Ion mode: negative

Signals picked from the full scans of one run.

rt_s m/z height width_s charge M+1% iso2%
1085 453.664 6.9e1 10 - - -
1085 444.668 6.7e1 8 - - -
1085 363.709 6.7e1 16 - - -
1085 671.502 6.2e1 6 - - -
1085 510.593 5.6e1 13 - - -
1085 507.594 5.2e1 13 - - -
1085 439.658 4.3e1 11 - - -
1085 456.655 3.9e1 12 - - -
1085 217.819 3.6e1 22 - - -
1086 360.703 9.1e1 20 - - -
1086 447.664 8.9e1 12 - - -
1086 452.663 8.8e1 15 - - -
1086 505.600 6.1e1 20 - - -
1086 435.647 5.3e1 8 - - -
1086 405.697 5.2e1 15 - - -
1086 366.713 4.7e1 13 - - -
1086 509.601 4.5e1 9 - - -
1086 693.470 4.4e1 13 - - -
1086 518.589 4.4e1 9 - - -
1086 456.663 3.8e1 14 - - -
1086 398.690 3.1e1 11 - - -
1087 308.772 1.4e2 23 - - -
1087 301.775 8.0e1 27 - - -
1087 299.774 6.2e1 23 - - -
1087 298.778 5.6e1 21 - - -
1087 518.597 5.5e1 12 - - -
1087 504.590 4.9e1 12 - - -
1087 553.589 4.7e1 11 - - -
1087 514.596 4.2e1 14 - - -
1087 600.540 4.0e1 14 - - -
1087 650.498 3.6e1 8 - - -
1087 436.644 3.6e1 11 - - -
1087 368.717 3.3e1 9 - - -
1088 502.594 3.7e1 13 - - -
1089 508.600 5.4e1 14 - - -
1089 438.658 3.6e1 9 - - -
1089 399.700 3.6e1 11 - - -
1090 309.777 4.8e1 11 - - -
1091 673.550 3.6e1 10 - - -
1091 544.586 3.5e1 9 - - -
1091 400.694 3.5e1 12 - - -
1092 476.652 3.3e1 7 - - -
1092 589.539 3.2e1 7 - - -
1093 509.596 3.5e1 10 - - -
1094 451.659 5.7e1 7 - - -
1095 296.781 3.9e1 26 - - -
1095 240.853 3.4e1 13 - - -
1096 358.703 4.9e1 20 - - -
1098 361.703 5.3e1 11 - - -
1099 589.552 3.2e1 18 - - -
1100 444.665 3.5e1 14 - - -
1100 394.811 3.3e1 10 - - -
1100 516.597 3.2e1 9 - - -
1102 190.879 3.7e1 7 - - -
1104 307.771 7.2e1 17 - - -
1104 303.776 6.3e1 32 - - -
1104 363.705 4.0e1 7 - - -
1104 593.564 3.5e1 14 - - -
1106 102.943 3.6e1 6 - - -
1106 451.665 3.5e1 8 - - -
1107 246.926 5.2e1 74 - - -
1107 137.003 3.4e1 87 - - -
1107 390.812 3.1e1 17 - - -
1108 366.709 3.6e1 6 - - -
1109 394.808 3.1e1 9 - - -
1110 364.702 3.5e1 14 - - -
1111 450.657 3.6e1 13 - - -
1113 360.712 4.4e1 11 - - -
1114 240.854 3.4e1 6 - - -
1116 365.705 3.5e1 24 - - -
1117 302.776 7.8e1 40 - - -
1117 363.706 5.1e1 14 - - -
1120 301.779 4.8e1 4 - - -
1120 360.703 3.5e1 7 - - -
1122 248.930 6.6e1 52 - - -
1124 306.768 7.9e1 8 - - -
1124 366.706 3.6e1 18 - - -
1124 240.858 3.2e1 9 - - -
1129 299.777 4.6e1 36 - - -
1131 300.778 5.0e1 14 - - -
1131 247.927 3.6e1 9 - - -
1131 298.783 3.6e1 11 - - -
1133 301.777 4.6e1 28 - - -
1135 190.878 3.2e1 17 - - -
1138 300.782 4.1e1 6 - - -
1139 247.931 3.2e1 24 - - -
1141 307.771 5.8e1 26 - - -
1142 248.932 5.1e1 10 - - -
1144 310.771 4.3e1 14 - - -
1145 250.933 5.9e1 81 - - -
1147 304.777 8.3e1 10 - - -
1147 307.778 5.9e1 17 - - -
1147 362.708 4.0e1 6 - - -
1150 299.777 3.3e1 13 - - -
1151 447.667 3.1e1 7 - - -
1153 364.707 3.4e1 13 - - -
1155 304.774 8.2e1 18 - - -
1155 306.775 7.3e1 7 - - -
1162 298.786 4.3e1 4 - - -
1162 299.773 3.2e1 10 - - -
